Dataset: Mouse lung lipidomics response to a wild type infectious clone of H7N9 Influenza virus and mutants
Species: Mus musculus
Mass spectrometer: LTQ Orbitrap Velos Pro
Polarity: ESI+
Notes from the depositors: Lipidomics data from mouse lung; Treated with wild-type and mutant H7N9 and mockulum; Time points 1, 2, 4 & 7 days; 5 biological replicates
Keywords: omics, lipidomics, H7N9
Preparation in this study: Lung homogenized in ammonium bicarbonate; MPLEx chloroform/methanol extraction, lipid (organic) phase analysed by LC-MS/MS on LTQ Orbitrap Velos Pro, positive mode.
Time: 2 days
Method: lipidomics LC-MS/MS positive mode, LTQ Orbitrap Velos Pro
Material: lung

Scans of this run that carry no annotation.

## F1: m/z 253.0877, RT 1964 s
[123.1132, 3]
[127.1000, 2]
[133.0539, 2]
[137.1348, 4]
[151.1546, 7]
[169.0670, 10]
[175.1854, 2]
[179.1736, 2]
[183.2255, 3]
[187.0407, 2]
[193.1712, 20]
[194.9989, 56]
[196.0323, 7]
[197.1446, 11]
[207.1579, 17]
[210.9790, 80]
[211.8271, 2]
[217.2295, 20]
[217.9367, 4]
[225.1491, 4]
[235.1893, 100]
[236.1755, 5]

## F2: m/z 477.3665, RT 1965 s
[195.0605, 13]
[255.0840, 5]
[265.2698, 7]
[271.0631, 6]
[364.2914, 7]
[365.3311, 9]
[379.1476, 8]
[389.3276, 6]
[392.2491, 12]
[396.1118, 6]
[401.3300, 10]
[403.1664, 6]
[414.3417, 8]
[417.2578, 35]
[419.1604, 10]
[421.2884, 12]
[431.4021, 24]
[432.3743, 97]
[445.7083, 8]
[447.0256, 6]
[459.4234, 100]
[460.4070, 23]

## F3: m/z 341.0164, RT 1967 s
[123.0612, 8]
[136.9967, 6]
[165.2008, 6]
[195.1735, 6]
[201.1129, 6]
[253.1523, 11]
[267.2956, 12]
[281.0307, 51]
[283.0540, 11]
[285.2146, 14]
[295.3008, 11]
[296.2206, 12]
[297.1387, 7]
[299.1520, 22]
[304.2712, 9]
[305.2474, 25]
[306.2572, 7]
[322.2834, 42]
[323.3134, 98]
[324.3141, 20]
[324.9625, 100]
[326.0315, 49]

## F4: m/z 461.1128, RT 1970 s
[120.9658, 20]
[141.1245, 13]
[147.8195, 17]
[206.1344, 18]
[237.0785, 69]
[238.0769, 20]
[239.0735, 48]
[251.7460, 15]
[255.1190, 18]
[269.1373, 18]
[341.3030, 100]
[345.9699, 13]
[367.4182, 15]
[409.8619, 18]

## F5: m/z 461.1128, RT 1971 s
[141.1108, 11]
[155.1215, 11]
[237.0924, 20]
[238.0347, 8]
[239.1834, 23]
[249.3146, 6]
[255.1945, 7]
[271.1200, 8]
[289.1142, 16]
[321.2518, 8]
[341.3429, 18]
[357.1632, 10]
[371.1393, 8]
[387.2338, 12]
[398.2929, 9]
[401.1402, 7]
[405.2779, 9]
[416.3715, 14]
[429.1382, 69]
[443.2372, 100]
[444.2697, 10]
[445.1234, 12]

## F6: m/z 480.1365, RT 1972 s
[151.0725, 14]
[213.0697, 11]
[237.2459, 6]
[275.9638, 13]
[293.2980, 11]
[349.3111, 7]
[350.2802, 19]
[392.4285, 7]
[406.3945, 6]
[417.3550, 36]
[419.2678, 11]
[420.2128, 10]
[431.1034, 34]
[434.5283, 18]
[435.4117, 100]
[436.3545, 8]
[445.5186, 10]
[461.5610, 23]
[462.4359, 88]
[463.2094, 99]
[463.9014, 7]
[471.7305, 11]

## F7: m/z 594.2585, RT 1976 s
[341.0086, 1]
[356.9646, 9]
[399.0707, 8]
[414.9911, 3]
[429.0669, 26]
[447.0485, 49]
[447.9233, 2]
[487.4619, 2]
[489.0402, 100]
[489.8391, 4]
[496.4677, 1]
[531.4288, 2]
[534.0894, 2]
[549.4641, 3]
[575.4940, 2]
[576.4250, 4]
[577.2933, 2]

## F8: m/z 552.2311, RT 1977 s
[239.2091, 9]
[267.2060, 3]
[373.0774, 3]
[375.0974, 4]
[415.1515, 6]
[416.2389, 7]
[417.1376, 25]
[431.1153, 9]
[445.1239, 7]
[446.1264, 13]
[447.0869, 100]
[448.0259, 3]
[454.4351, 6]
[464.1298, 3]
[475.1656, 8]
[489.5670, 7]
[492.3274, 5]
[506.6937, 7]
[507.5028, 11]
[533.5594, 13]
[534.4382, 17]
[535.3769, 16]

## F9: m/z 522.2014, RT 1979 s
[191.1968, 11]
[281.1068, 11]
[282.1953, 13]
[313.2906, 100]
[314.2881, 45]
[337.2964, 9]
[349.3863, 8]
[387.2078, 8]
[392.2960, 17]
[415.1304, 12]
[416.0551, 8]
[432.1051, 9]
[445.1181, 27]
[459.3476, 33]
[461.4199, 19]
[464.3035, 9]
[477.4401, 49]
[478.3934, 9]
[503.4674, 74]
[504.3809, 94]
[505.2991, 65]
[506.1041, 20]

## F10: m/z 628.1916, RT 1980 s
[223.0710, 32]
[265.3333, 31]
[341.3502, 44]
[371.1126, 57]
[445.2145, 28]
[447.4695, 57]
[465.5324, 35]
[469.1891, 32]
[530.4998, 21]
[564.7391, 54]
[565.5251, 24]
[567.5040, 26]
[568.3145, 21]
[569.5093, 100]
[570.8320, 26]
[579.1686, 45]
[582.4403, 25]
[583.5518, 31]
[593.2499, 62]
[610.0325, 77]
[610.6898, 53]
[611.6271, 77]

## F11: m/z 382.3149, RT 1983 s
[100.0486, 2]
[103.0279, 100]
[119.0333, 2]
[151.0983, 2]
[165.1098, 2]
[175.0529, 61]
[238.1250, 2]
[252.0142, 3]
[293.3065, 2]
[312.2000, 2]
[319.0697, 3]
[321.3927, 2]
[322.1904, 7]
[323.3832, 4]
[324.9349, 5]
[337.0945, 28]
[346.3929, 3]
[347.2785, 4]
[352.3225, 3]
[364.2894, 26]
[365.2763, 16]
[368.2763, 3]

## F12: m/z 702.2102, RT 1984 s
[184.1367, 12]
[207.0859, 17]
[223.0086, 33]
[281.2595, 12]
[297.0603, 29]
[313.1738, 5]
[315.2430, 7]
[355.0539, 33]
[371.1382, 72]
[429.1075, 100]
[445.1798, 94]
[519.1747, 12]
[561.6782, 7]
[603.8989, 5]
[626.6118, 19]
[646.9379, 6]
[651.0287, 17]
[665.3189, 6]
[667.1130, 93]
[683.6747, 14]
[684.6804, 18]
[685.5052, 24]
